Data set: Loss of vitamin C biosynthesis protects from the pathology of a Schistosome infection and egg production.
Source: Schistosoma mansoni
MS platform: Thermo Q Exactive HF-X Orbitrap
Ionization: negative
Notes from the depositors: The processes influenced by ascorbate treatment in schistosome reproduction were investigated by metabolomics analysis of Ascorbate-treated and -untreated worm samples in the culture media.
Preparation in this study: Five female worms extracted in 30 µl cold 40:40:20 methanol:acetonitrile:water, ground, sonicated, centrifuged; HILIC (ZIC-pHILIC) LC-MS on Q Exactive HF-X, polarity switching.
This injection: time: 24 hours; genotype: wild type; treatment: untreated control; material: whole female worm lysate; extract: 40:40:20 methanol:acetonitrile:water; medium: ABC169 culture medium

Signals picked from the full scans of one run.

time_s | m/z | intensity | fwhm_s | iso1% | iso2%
73 | 315.254 | 4.2e6 | 14 | - | -
73 | 390.240 | 3.8e6 | 6 | - | -
73 | 99.045 | 3.8e6 | 16 | - | -
73 | 835.534 | 3.6e6 | 6 | - | -
73 | 181.160 | 3.5e6 | 7 | - | -
73 | 251.129 | 3.4e6 | 8 | - | -
74 | 253.145 | 1.4e8 | 6 | 13 | -
74 | 209.155 | 1.2e8 | 5 | 12 | -
74 | 292.083 | 5.7e7 | 6 | 14 | -
74 | 285.207 | 8.9e6 | 7 | - | -
74 | 215.165 | 8.5e6 | 9 | - | -
74 | 227.165 | 8.4e6 | 7 | - | -
74 | 248.093 | 7.6e6 | 6 | - | -
74 | 215.129 | 6.1e6 | 7 | - | -
74 | 135.971 | 5.2e6 | 11 | - | -
74 | 836.544 | 4.8e6 | 8 | 45 | -
74 | 155.002 | 3.4e6 | 36 | - | -
75 | 157.123 | 2.2e8 | 3 | 15 | -
75 | 171.139 | 1.4e8 | 5 | 10 | -
75 | 205.160 | 1.1e8 | 14 | - | -
75 | 213.150 | 2.9e7 | 6 | 18 | -
75 | 255.226 | 1.7e7 | 9 | - | -
75 | 169.123 | 1.6e7 | 7 | 13 | -
75 | 187.134 | 1.3e7 | 6 | - | -
75 | 350.198 | 1.0e7 | 7 | - | -
75 | 227.129 | 9.2e6 | 7 | 11 | -
75 | 249.032 | 8.5e6 | 5 | - | -
75 | 229.144 | 5.9e6 | 8 | - | -
75 | 838.562 | 5.5e6 | 7 | 56 | -
75 | 257.139 | 4.9e6 | 8 | - | -
75 | 197.118 | 4.2e6 | 7 | - | -
75 | 243.197 | 4.1e6 | 11 | - | -
75 | 269.176 | 3.8e6 | 6 | - | -
75 | 219.103 | 3.6e6 | 9 | - | -
77 | 157.124 | 3.8e8 | 5 | 8 | -
77 | 155.108 | 1.4e8 | 5 | 7 | -
77 | 255.088 | 2.0e7 | 5 | 30 | -
77 | 199.134 | 1.4e7 | 6 | - | -
77 | 187.007 | 9.8e6 | 5 | - | -
77 | 262.096 | 9.7e6 | 5 | - | -
77 | 498.289 | 7.6e6 | 5 | - | -
77 | 221.082 | 7.6e6 | 5 | - | -
77 | 241.145 | 6.2e6 | 9 | - | -
77 | 243.160 | 4.6e6 | 6 | - | -
78 | 157.123 | 2.9e8 | 3 | 11 | -
78 | 192.049 | 2.7e8 | 5 | 10 | 4
78 | 333.092 | 1.6e8 | 5 | 15 | 4
78 | 248.080 | 1.5e8 | 5 | 25 | -
78 | 143.108 | 6.6e7 | 5 | 7 | -
78 | 289.102 | 6.3e7 | 5 | 14 | -
78 | 241.072 | 1.9e7 | 5 | 19 | -
78 | 185.082 | 1.8e7 | 6 | - | -
78 | 173.118 | 1.7e7 | 6 | 10 | -
78 | 101.061 | 1.6e7 | 3 | - | -
78 | 249.078 | 1.1e7 | 6 | - | -
78 | 185.118 | 1.0e7 | 6 | - | -
78 | 619.289 | 7.8e6 | 3 | - | -
78 | 169.087 | 7.5e6 | 6 | - | -
78 | 201.113 | 6.4e6 | 5 | - | -
78 | 497.167 | 6.2e6 | 5 | - | -
78 | 117.034 | 6.2e6 | 5 | - | -
78 | 462.299 | 6.0e6 | 3 | - | -
78 | 506.325 | 4.9e6 | 6 | - | -
78 | 464.315 | 4.2e6 | 5 | - | -
78 | 243.124 | 3.9e6 | 6 | - | -
78 | 625.336 | 3.9e6 | 3 | - | -
78 | 183.103 | 3.4e6 | 5 | - | -
79 | 135.045 | 2.3e8 | 9 | 7 | -
79 | 599.320 | 1.5e8 | 5 | 32 | -
79 | 115.076 | 9.4e7 | 5 | 4 | -
79 | 155.108 | 3.3e7 | 3 | - | -
79 | 171.103 | 3.0e7 | 5 | 7 | -
79 | 582.378 | 1.5e7 | 6 | - | -
79 | 554.346 | 1.3e7 | 6 | 30 | -
79 | 480.310 | 1.3e7 | 6 | 29 | -
79 | 436.283 | 1.2e7 | 5 | 24 | -
79 | 187.098 | 1.1e7 | 5 | - | -
79 | 127.076 | 7.1e6 | 6 | - | -
79 | 141.092 | 6.6e6 | 6 | - | -
79 | 130.095 | 5.8e6 | 3 | - | -
79 | 508.341 | 5.0e6 | 6 | - | -
79 | 199.098 | 5.0e6 | 6 | - | -
79 | 113.061 | 4.4e6 | 9 | - | -
79 | 149.061 | 4.2e6 | 5 | - | -
79 | 151.076 | 4.0e6 | 10 | - | -
80 | 135.045 | 1.7e8 | 5 | 10 | -
80 | 101.061 | 3.7e7 | 5 | - | -
82 | 99.009 | 6.3e6 | 19 | - | -
84 | 129.056 | 1.1e7 | 10 | - | -
84 | 218.103 | 9.3e6 | 18 | 9 | -
84 | 101.024 | 3.2e6 | 16 | - | -
87 | 135.045 | 1.3e8 | 9 | - | -
87 | 101.061 | 1.5e7 | 7 | - | -
89 | 119.035 | 9.5e6 | 34 | - | -
90 | 129.056 | 7.7e6 | 9 | - | -
92 | 117.056 | 5.2e6 | 12 | - | -
92 | 87.045 | 4.8e6 | 9 | - | -
96 | 87.045 | 5.2e6 | 7 | - | -
98 | 135.045 | 7.1e7 | 10 | - | -
98 | 117.056 | 4.5e6 | 10 | - | -
103 | 135.045 | 6.8e7 | 5 | - | -
105 | 168.989 | 4.5e6 | 47 | 5 | -
106 | 87.045 | 6.8e6 | 9 | - | -
106 | 141.017 | 6.7e6 | 27 | - | -
113 | 114.936 | 1.0e7 | 6 | - | -
114 | 135.045 | 6.8e7 | 5 | - | -
114 | 94.981 | 2.0e7 | 3 | - | -
114 | 244.029 | 9.6e6 | 17 | 8 | 5
114 | 166.054 | 5.6e6 | 17 | 6 | 4
115 | 135.945 | 1.0e7 | 26 | - | -
115 | 108.996 | 6.9e6 | 15 | - | -
116 | 135.045 | 6.9e7 | 5 | - | -
116 | 117.056 | 5.3e6 | 29 | - | -
119 | 94.981 | 1.9e7 | 18 | - | -
120 | 98.949 | 1.1e7 | 3 | - | -
120 | 141.017 | 8.6e6 | 18 | - | -
120 | 100.946 | 3.9e6 | 3 | - | -
121 | 114.936 | 2.3e7 | 8 | - | -
122 | 155.002 | 1.3e7 | 48 | - | -
122 | 116.934 | 1.2e7 | 10 | - | -
123 | 114.936 | 2.8e7 | 3 | - | -
124 | 135.045 | 7.0e7 | 6 | - | -
124 | 100.946 | 1.5e7 | 7 | - | -
124 | 94.981 | 1.5e7 | 5 | - | -
128 | 98.949 | 3.9e7 | 11 | - | -
129 | 135.045 | 7.8e7 | 33 | - | -
129 | 101.061 | 9.5e6 | 9 | - | -
129 | 141.017 | 9.0e6 | 7 | 4 | -
129 | 87.045 | 6.7e6 | 26 | - | -
129 | 157.123 | 5.2e6 | 29 | - | -
130 | 114.936 | 4.0e7 | 5 | - | -
134 | 311.169 | 6.5e6 | 50 | 18 | -
134 | 339.200 | 3.5e6 | 51 | - | -
136 | 114.936 | 4.4e7 | 9 | - | -
136 | 101.061 | 9.5e6 | 16 | - | -
136 | 141.017 | 8.4e6 | 16 | - | -
136 | 325.184 | 6.4e6 | 51 | 22 | -
137 | 123.902 | 5.3e6 | 7 | - | -
138 | 129.092 | 4.2e6 | 15 | - | -
139 | 121.031 | 3.4e6 | 85 | - | -
140 | 123.902 | 3.2e6 | 5 | - | -
146 | 87.045 | 7.5e6 | 10 | - | -
151 | 135.045 | 4.8e7 | 9 | - | -
151 | 87.045 | 7.7e6 | 7 | - | -
154 | 114.936 | 6.6e7 | 3 | 2 | 44
154 | 129.092 | 8.3e6 | 19 | 8 | -
154 | 123.902 | 7.9e6 | 9 | - | -
154 | 173.949 | 5.6e6 | 15 | 4 | 43
155 | 135.971 | 3.0e7 | 5 | - | -
155 | 127.040 | 7.6e6 | 27 | - | -
155 | 147.946 | 3.3e6 | 45 | - | -
156 | 114.936 | 6.0e7 | 7 | 2 | 49
158 | 185.028 | 4.5e6 | 7 | 7 | -
159 | 135.971 | 8.5e7 | 5 | 2 | 3
159 | 192.049 | 7.7e7 | 6 | 9 | 4
159 | 115.076 | 5.7e7 | 6 | 5 | -
159 | 333.092 | 5.3e7 | 6 | 16 | 5
159 | 289.102 | 1.7e7 | 6 | 12 | 3
159 | 129.056 | 1.6e7 | 9 | 8 | -
159 | 207.012 | 1.4e7 | 6 | 8 | -
159 | 180.034 | 8.1e6 | 6 | - | -
159 | 283.119 | 4.5e6 | 6 | - | -
159 | 173.118 | 3.8e6 | 7 | - | -
159 | 127.076 | 3.4e6 | 6 | - | -
161 | 171.012 | 8.2e8 | 5 | 8 | 5
161 | 135.045 | 1.9e8 | 6 | 17 | 1
161 | 101.061 | 2.0e7 | 8 | 3 | -
161 | 185.082 | 1.6e7 | 5 | 8 | -
161 | 255.088 | 1.2e7 | 5 | - | -
161 | 139.007 | 9.2e6 | 6 | - | -
161 | 582.377 | 9.1e6 | 6 | 28 | -
161 | 554.346 | 8.6e6 | 6 | 35 | 4
161 | 145.087 | 8.4e6 | 5 | - | -
161 | 165.019 | 8.3e6 | 43 | 10 | -
161 | 79.957 | 8.1e6 | 5 | - | -
161 | 181.992 | 6.4e6 | 5 | - | -
161 | 172.012 | 5.9e6 | 5 | - | -
161 | 188.952 | 5.5e6 | 5 | - | -
161 | 137.024 | 5.2e6 | 6 | - | -
161 | 149.061 | 4.9e6 | 6 | - | -
161 | 195.066 | 4.9e6 | 5 | - | -
161 | 242.176 | 4.8e6 | 5 | - | -
161 | 199.007 | 4.4e6 | 6 | - | -
161 | 187.098 | 4.4e6 | 6 | 14 | -
161 | 184.991 | 4.3e6 | 5 | - | -
161 | 157.087 | 4.3e6 | 6 | - | -
161 | 508.340 | 4.3e6 | 7 | 30 | -
161 | 199.098 | 3.7e6 | 5 | - | -
161 | 121.041 | 3.6e6 | 5 | - | -
161 | 99.009 | 3.4e6 | 12 | - | -
161 | 163.076 | 3.2e6 | 5 | - | -
162 | 480.309 | 1.8e7 | 6 | 24 | 4
162 | 248.582 | 1.6e7 | 6 | 20 | -
162 | 464.315 | 7.7e6 | 6 | 23 | -
162 | 462.299 | 7.2e6 | 6 | 25 | -
162 | 885.551 | 6.7e6 | 6 | 45 | 16
162 | 249.078 | 5.1e6 | 6 | - | -
162 | 241.072 | 4.9e6 | 8 | 18 | -
162 | 506.325 | 4.2e6 | 6 | 27 | -
162 | 262.096 | 3.6e6 | 5 | 30 | -
